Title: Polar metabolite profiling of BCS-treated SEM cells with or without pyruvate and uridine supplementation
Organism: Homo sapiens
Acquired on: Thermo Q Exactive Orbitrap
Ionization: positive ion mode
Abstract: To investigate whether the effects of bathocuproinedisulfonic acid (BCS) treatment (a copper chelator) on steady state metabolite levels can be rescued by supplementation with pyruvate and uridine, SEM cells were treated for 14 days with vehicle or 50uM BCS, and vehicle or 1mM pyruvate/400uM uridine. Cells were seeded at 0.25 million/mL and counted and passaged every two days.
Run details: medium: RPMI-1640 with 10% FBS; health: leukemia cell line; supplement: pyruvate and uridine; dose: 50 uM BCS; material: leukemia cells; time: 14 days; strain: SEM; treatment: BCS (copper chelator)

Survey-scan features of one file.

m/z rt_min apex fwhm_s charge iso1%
178.122 1.58 1.4e6 108 - -
577.516 1.73 2.0e6 6 1 42
385.272 1.73 8.8e5 8 1 27
885.540 1.73 6.4e5 7 1 86
603.533 1.73 6.4e5 10 1 43
904.584 1.76 8.2e6 7 1 55
790.552 1.76 8.2e6 7 1 48
627.529 1.76 6.2e6 9 1 42
902.387 1.76 3.6e6 7 1 51
887.556 1.76 2.8e6 9 1 56
838.549 1.76 1.9e6 9 1 47
788.537 1.76 1.7e6 6 1 40
869.364 1.76 1.6e6 7 1 50
840.564 1.76 1.5e6 9 1 47
836.534 1.76 1.4e6 7 1 54
605.548 1.76 1.4e6 7 1 43
902.569 1.76 1.3e6 7 1 66
812.538 1.76 1.2e6 9 1 56
762.519 1.76 1.2e6 7 1 42
625.513 1.76 9.7e5 9 1 57
814.553 1.76 7.3e5 9 1 47
749.522 1.76 6.4e5 7 - -
674.279 1.78 3.1e6 7 1 32
885.359 1.78 3.0e6 7 1 48
750.532 1.78 2.9e6 9 1 46
538.519 1.78 2.7e6 7 1 35
663.450 1.78 1.6e6 7 1 39
654.327 1.78 1.6e6 7 1 38
520.507 1.78 1.1e6 7 1 38
778.566 1.78 1.1e6 13 1 53
776.548 1.78 1.0e6 7 1 50
658.287 1.78 1.0e6 7 - -
676.294 1.78 8.6e5 7 1 29
672.268 1.78 8.5e5 7 - -
680.472 1.78 8.2e5 9 1 52
84.619 1.78 7.8e5 15 - -
691.306 1.78 7.3e5 7 - -
87.509 1.78 6.7e5 10 - -
748.517 1.78 6.7e5 7 - -
87.622 1.78 6.1e5 6 - -
